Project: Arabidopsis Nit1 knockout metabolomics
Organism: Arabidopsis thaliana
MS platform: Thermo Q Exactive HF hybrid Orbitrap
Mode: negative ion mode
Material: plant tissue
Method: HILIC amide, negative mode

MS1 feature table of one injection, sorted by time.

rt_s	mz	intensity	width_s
348	236.0046	3.7e6	11
348	223.0245	2.9e6	10
348	833.5197	2.1e6	2
348	145.0132	6.1e5	11
348	63.5035	2.7e5	11
348	147.0652	4.7e5	6
348	429.1768	3.0e5	3
349	831.5048	1.8e6	2
349	133.0495	1.1e6	6
349	371.1349	9.7e5	3
349	135.0110	3.4e5	7
349	195.0289	3.0e5	5
350	203.0127	3.3e5	2
350	174.0117	2.6e5	11
350	431.1196	2.8e6	3
350	385.1143	2.2e6	3
350	91.0024	1.9e6	7
350	487.1249	1.6e6	3
350	89.0231	4.9e5	5
350	448.1100	4.5e5	3
350	175.0604	4.3e5	9
350	221.1179	4.0e5	3
350	83.0126	2.7e5	11
351	498.1621	1.8e6	3
351	544.1677	1.7e6	3
351	133.0131	8.6e5	12
351	561.1580	7.7e5	2
351	272.0890	4.4e5	3
352	185.0309	1.0e6	10
352	173.0083	4.0e6	12
352	99.0075	2.8e6	11
352	111.0076	1.4e6	10
352	94.9796	1.2e6	3
352	287.0080	9.2e5	3
352	228.0371	8.4e5	9
352	310.0934	5.8e5	4
352	187.8603	5.3e5	4
352	214.8795	4.8e5	5
352	347.0258	4.8e5	9
352	633.0977	4.2e5	2
352	189.8574	3.5e5	4
352	112.9844	3.3e5	13
352	492.1041	3.1e5	2
352	225.0611	2.8e5	9
353	197.0661	2.2e6	5
353	132.8667	6.1e5	6
353	85.0282	5.8e5	11
353	134.8639	4.0e5	9
353	535.1461	3.2e5	4
353	208.9854	3.2e5	10
353	87.0075	2.7e5	12
353	460.1321	2.3e6	3
353	187.0372	3.3e5	5
353	146.9649	2.7e5	4
354	374.0586	1.5e6	6
354	89.0231	5.7e5	4
354	91.0024	1.9e6	12
354	365.1243	1.3e6	6
354	656.1481	9.2e5	3
354	179.0554	9.0e5	10
354	101.0232	5.1e5	5
354	406.0309	4.9e5	3
354	215.0323	2.9e5	6
355	242.0517	4.2e5	7
355	325.0778	3.6e5	10
355	89.0231	5.8e5	2
355	65.9061	4.8e5	3
356	191.0191	1.9e6	12
356	184.0067	8.5e5	2
356	376.0347	6.9e5	2
356	533.1669	6.3e5	2
356	101.0232	4.9e5	6
356	451.1460	4.8e5	3
356	223.0971	3.5e5	3
356	140.0165	3.5e5	2
356	120.9953	3.4e5	5
356	161.0446	2.8e5	14
356	113.0232	2.7e5	13
356	149.0233	1.2e6	2
356	132.8668	6.2e5	7
357	121.0283	1.3e6	3
357	717.1091	2.8e5	2
358	337.1506	5.4e5	3
358	207.0294	5.3e5	2
358	371.1354	5.2e5	3
358	148.0064	3.7e5	4
358	237.0401	2.7e5	8
359	422.0417	6.7e5	3
359	419.0293	3.6e6	3
359	259.0130	1.3e6	2
359	315.0114	5.8e5	2
359	283.0860	4.7e5	6
359	575.0319	3.3e5	2
359	337.3671	3.0e5	4
359	513.0891	2.7e5	4
360	115.0023	3.5e6	5
360	71.0125	3.3e6	7
360	208.0372	3.1e6	4
360	164.0469	2.8e6	5
360	241.0022	2.6e6	3
360	321.0618	1.7e6	7
360	98.9546	1.6e6	5
360	301.9812	1.4e6	3
360	438.9977	1.4e6	8
360	817.1458	1.2e6	2
360	119.2659	1.2e6	2
360	557.0214	1.2e6	2
360	193.0135	1.1e6	5
360	75.4618	8.5e5	6
360	85.0186	7.8e5	6
360	176.9162	7.6e5	3
360	320.9591	6.9e5	3
360	119.2687	6.8e5	2
360	71.0114	6.7e5	5
360	163.0390	6.7e5	4
360	179.0706	6.5e5	6
360	563.1021	6.4e5	3
360	310.0929	4.2e5	2
360	355.0672	4.0e5	3
360	85.0202	3.9e5	5
360	519.0994	3.9e5	5
360	98.9630	3.9e5	2
360	68.0062	3.3e5	2
360	135.0440	3.1e5	4
360	340.7899	3.1e5	4
360	169.7882	3.0e5	5
360	317.9962	3.0e5	3
360	97.9582	3.0e5	2
360	226.8616	1.8e6	3
360	144.9083	1.5e6	3
360	379.9426	7.9e5	3
360	196.9227	7.0e5	4
361	84.7677	2.8e6	7
361	527.0109	2.7e6	3
361	111.7632	2.1e6	3
361	111.7657	1.0e6	3
361	300.9893	1.0e6	3
361	787.1352	9.3e5	3
361	545.0219	7.2e5	3
361	895.1169	6.9e5	2
361	285.0012	5.8e5	2
361	112.0142	3.3e5	3
361	95.9512	3.2e5	5
361	207.0505	2.9e5	5
362	338.9527	9.1e5	3
362	496.0784	3.3e6	3
362	205.0437	4.1e5	3
362	372.0432	7.0e5	3
363	532.1029	2.8e6	11
363	101.5074	6.8e5	2
363	223.0031	3.6e5	3
363	503.9986	3.4e5	2
363	101.5095	3.3e5	2
363	91.0024	1.8e6	1
363	675.1064	4.3e5	3
363	368.0987	2.8e5	2
364	369.0827	1.3e6	7
364	439.1612	1.2e6	3
364	231.9314	6.7e5	15
365	128.0342	4.0e6	14
365	191.0191	1.9e6	12
365	293.0703	8.3e5	14
365	535.1463	5.0e5	3
365	403.0522	4.0e5	6
365	117.0181	2.7e5	11
365	129.0182	1.9e6	10
365	99.0075	1.6e6	4
365	323.0885	1.5e6	2
365	133.0495	1.1e6	4
365	111.0076	8.9e5	4
365	132.8667	4.2e5	6
365	185.0309	2.9e5	9
366	139.9978	7.5e5	3
366	91.0024	1.9e6	16
367	416.1214	1.1e6	2
367	161.0082	4.2e5	5
367	85.0282	4.1e5	10
367	339.0913	3.5e5	4
367	659.1235	2.4e6	2
367	179.0376	4.9e5	10
367	361.1144	4.7e5	2
367	300.0727	4.6e5	3
367	478.0882	3.6e5	2
368	418.0851	1.2e6	2
368	463.0491	8.2e5	2
368	267.0737	3.6e5	3
368	514.1569	4.5e5	2
369	99.0075	1.8e6	6
369	112.9868	6.9e5	10
369	325.0779	5.5e5	8
369	100.0028	2.8e5	8
369	111.0076	8.9e5	5
370	549.0863	1.5e6	3
370	495.0754	1.2e6	2
370	446.1163	8.1e5	2
370	175.0240	7.0e5	3
371	341.1242	3.2e6	4
371	236.0046	3.2e6	9
371	173.0083	3.1e6	9
371	500.1568	2.9e6	2
371	142.9975	2.1e6	9
371	133.0495	1.3e6	7
371	481.1736	1.0e6	2
371	345.1093	7.9e5	2
371	273.0254	5.5e5	3
371	132.8667	4.8e5	4
371	145.0132	4.2e5	10
371	112.9844	3.3e5	11
371	424.0505	3.1e5	7
371	416.1214	3.0e5	2
371	480.1774	2.8e5	2
371	147.0289	2.8e5	9
371	236.0563	8.7e5	4
371	523.1479	2.8e5	2
372	214.8796	2.9e5	3
372	695.2138	2.8e5	2
372	187.8605	4.7e5	2
372	134.8639	3.0e5	10
372	189.8573	2.6e5	2
373	100.9324	8.8e5	13
373	436.0407	5.1e5	2
373	404.0871	3.1e5	3
373	144.9223	2.6e5	2
373	223.0246	1.5e6	9
373	357.1194	1.3e6	3
373	355.1037	7.4e5	4
373	488.1261	2.7e5	2
374	550.1604	2.6e6	2
374	217.0348	1.6e6	2
374	93.9710	1.1e6	3
374	81.9517	7.4e5	4
374	384.0611	6.6e5	3
374	338.0885	5.9e5	2
374	375.1156	4.3e5	2
374	96.5206	4.2e5	7
375	97.2781	8.7e5	5
375	79.9545	3.4e6	4
375	533.1456	2.2e6	3
375	197.3911	2.1e6	5
375	97.2762	2.0e6	3
375	194.7921	1.6e6	4
375	80.9637	6.1e5	5
375	191.7970	5.5e5	3
375	196.3376	4.4e5	4
375	190.7891	2.2e6	4
375	197.3942	1.9e6	4
375	196.0393	9.3e5	3
375	197.0421	4.0e5	4
375	196.3408	3.2e5	3
376	194.7946	2.8e6	3
376	93.9717	1.5e6	3
376	106.9795	7.3e5	5
376	193.3077	2.9e6	3
376	96.5188	4.0e5	8
377	374.1127	4.2e6	7
377	293.9745	2.9e6	6
377	122.9745	1.2e6	6
377	368.0655	1.2e6	4
377	374.0762	1.0e6	4
377	562.1634	6.1e5	1
378	540.1390	1.5e6	2
378	530.0817	8.0e5	2
378	231.9315	6.8e5	11
378	300.0936	9.6e5	3
378	365.1238	6.7e5	3
378	224.0639	6.5e5	6
378	506.1191	4.6e5	2
378	237.0976	4.1e5	2
379	411.0879	1.9e6	9
379	427.0616	1.1e6	8
379	100.9324	1.1e6	6
379	666.2451	6.7e5	3
379	101.0232	4.7e5	8
379	375.1154	3.9e5	5
379	262.0368	3.6e5	10
379	134.8640	3.3e5	26
379	115.9195	3.1e5	7
379	194.0277	2.9e5	3
379	404.0870	4.0e5	5
379	144.9224	3.3e5	7
380	523.1607	2.3e6	3
380	181.0170	3.3e5	6
380	214.8796	5.5e5	7
380	166.0502	3.0e5	3
381	514.1569	2.1e6	2
381	531.0998	1.4e6	6
381	468.1512	9.2e5	2
381	99.0075	8.0e5	4
381	693.2194	4.2e5	2
381	242.0516	4.2e5	13
381	544.1678	3.2e5	1
381	341.0775	3.1e5	8
381	111.0075	4.1e5	5
381	71.0125	3.3e5	9
382	406.1007	8.1e5	2
382	133.0495	1.3e6	2
382	150.0411	1.1e6	3
382	601.1578	4.3e5	2
383	666.2449	6.8e5	3
383	427.1975	3.8e5	3
383	139.9835	6.2e5	2
384	481.0595	2.0e6	2
384	617.2625	7.3e5	4
384	812.3199	3.8e5	3
384	179.0554	3.5e5	14
385	91.0024	2.0e6	14
385	213.0781	3.1e5	20
385	528.1761	3.0e5	2
386	423.0943	1.6e6	5
386	335.1350	6.6e5	2
386	100.9324	6.2e5	2
386	111.0076	5.5e5	4
386	353.1092	3.8e5	3
387	609.1471	2.5e6	3
387	804.2045	1.4e6	3
387	228.0372	1.2e6	8
387	672.1431	6.5e5	5
387	658.2399	4.5e5	3
387	258.0620	3.5e5	3
387	351.1199	1.2e6	3
387	546.1768	8.5e5	3
387	323.1349	6.1e5	2
387	414.1157	5.6e5	2
387	500.1569	5.3e5	3
387	223.0972	5.0e5	4
387	100.0028	3.7e5	6
387	375.2026	3.5e5	6
387	421.2083	3.3e5	2
388	144.0292	1.7e6	3
388	336.0575	7.9e5	3
388	166.0171	1.2e6	4
388	112.9844	2.9e5	16
389	111.0076	5.9e5	5
389	101.0232	4.3e5	4
389	325.0778	3.7e5	15
389	236.0046	2.6e6	15
389	99.0075	1.2e6	9
389	419.0922	4.4e5	2
390	252.1467	4.4e5	2
390	432.1005	2.7e5	3
391	264.0879	5.1e5	3
391	161.0446	3.8e6	12
391	133.0495	1.7e6	12
391	369.0828	1.5e6	2
391	145.0132	4.0e5	15
392	404.0694	4.4e5	2
392	279.0270	3.8e5	6
392	256.0196	3.6e5	15
392	146.9649	3.4e5	5
393	247.0724	7.8e5	3
393	343.0672	3.5e5	2
393	187.8603	1.4e6	3
393	189.8574	9.3e5	2
393	164.8351	3.5e5	1
394	255.8222	2.4e6	3
394	257.8192	2.2e6	3
394	133.0495	1.5e6	2
394	201.8015	1.0e6	3
394	153.8676	9.5e5	3
394	259.8162	7.0e5	3
394	193.8150	5.4e5	2
394	179.8397	3.1e5	2
394	172.8416	2.9e5	2
394	174.8387	2.6e5	1
395	96.9589	1.5e6	2
395	205.8392	9.5e5	2
395	207.8363	7.7e5	2
395	85.0282	7.6e5	2
395	158.8458	7.0e5	2
395	572.0608	6.7e5	2
395	215.8682	3.2e5	2
395	125.8720	3.1e5	3
395	351.1200	3.8e6	2
395	285.0617	3.6e6	4
395	129.0182	2.6e6	2
395	111.0076	2.5e6	2
395	71.0125	9.0e5	2
395	123.0258	8.5e5	2
395	133.0131	5.6e5	6
395	717.2177	4.6e5	2
395	123.0287	4.1e5	2
395	235.0282	3.7e5	4
395	496.0977	3.7e5	2
395	354.1559	3.3e5	2
395	371.0989	3.3e5	2
395	550.0628	3.1e5	3
395	351.8616	3.0e5	3
395	291.0360	2.7e5	3
396	369.0830	4.9e5	3
396	609.1472	2.8e6	6
396	317.1008	6.9e5	2
396	250.0942	5.4e5	3
396	263.0232	3.6e6	2
396	273.0748	9.4e5	2
396	209.0816	6.9e5	2
396	325.0930	6.7e5	4
396	214.0716	4.1e5	5
396	275.0719	3.6e5	2
396	526.1569	2.7e5	2
397	179.0376	4.9e5	6
